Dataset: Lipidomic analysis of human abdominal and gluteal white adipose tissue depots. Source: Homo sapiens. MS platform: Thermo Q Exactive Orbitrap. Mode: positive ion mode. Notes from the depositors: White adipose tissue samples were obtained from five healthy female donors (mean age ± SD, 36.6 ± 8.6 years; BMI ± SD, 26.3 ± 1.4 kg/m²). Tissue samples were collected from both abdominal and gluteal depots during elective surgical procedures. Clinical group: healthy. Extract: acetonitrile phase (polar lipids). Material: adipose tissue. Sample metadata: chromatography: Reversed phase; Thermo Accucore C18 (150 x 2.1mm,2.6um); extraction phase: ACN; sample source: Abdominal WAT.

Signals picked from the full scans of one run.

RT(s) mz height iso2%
150 548.335 3.9e5 -
150 380.338 3.3e5 -
150 720.491 3.0e5 -
150 542.324 9.3e4 -
150 776.470 6.6e4 -
150 366.322 5.3e4 -
150 580.919 5.2e4 -
150 288.290 4.2e4 -
153 412.380 2.5e5 -
153 324.290 2.4e5 -
153 486.380 1.3e5 -
153 339.290 1.2e5 -
153 346.273 1.1e5 -
153 536.391 9.7e4 -
153 293.248 8.1e4 -
153 378.277 7.8e4 -
153 513.095 4.1e4 -
156 478.294 4.0e5 -
156 397.296 3.0e5 -
156 442.354 1.9e5 -
156 514.377 1.5e5 -
156 579.385 7.0e4 -
156 750.454 6.5e4 -
156 271.155 6.4e4 -
156 453.862 4.2e4 -
156 368.220 3.6e4 -
158 482.325 5.2e5 -
158 735.421 4.4e5 -
158 438.323 3.5e5 -
158 336.311 3.4e5 -
158 319.285 3.1e5 -
158 307.191 8.6e4 -
158 604.444 7.0e4 -
158 368.316 5.4e4 -
158 527.368 4.3e4 -
158 395.790 3.7e4 -
161 373.236 3.5e5 -
161 375.251 3.4e5 -
161 438.395 2.3e5 -
161 334.311 1.7e5 -
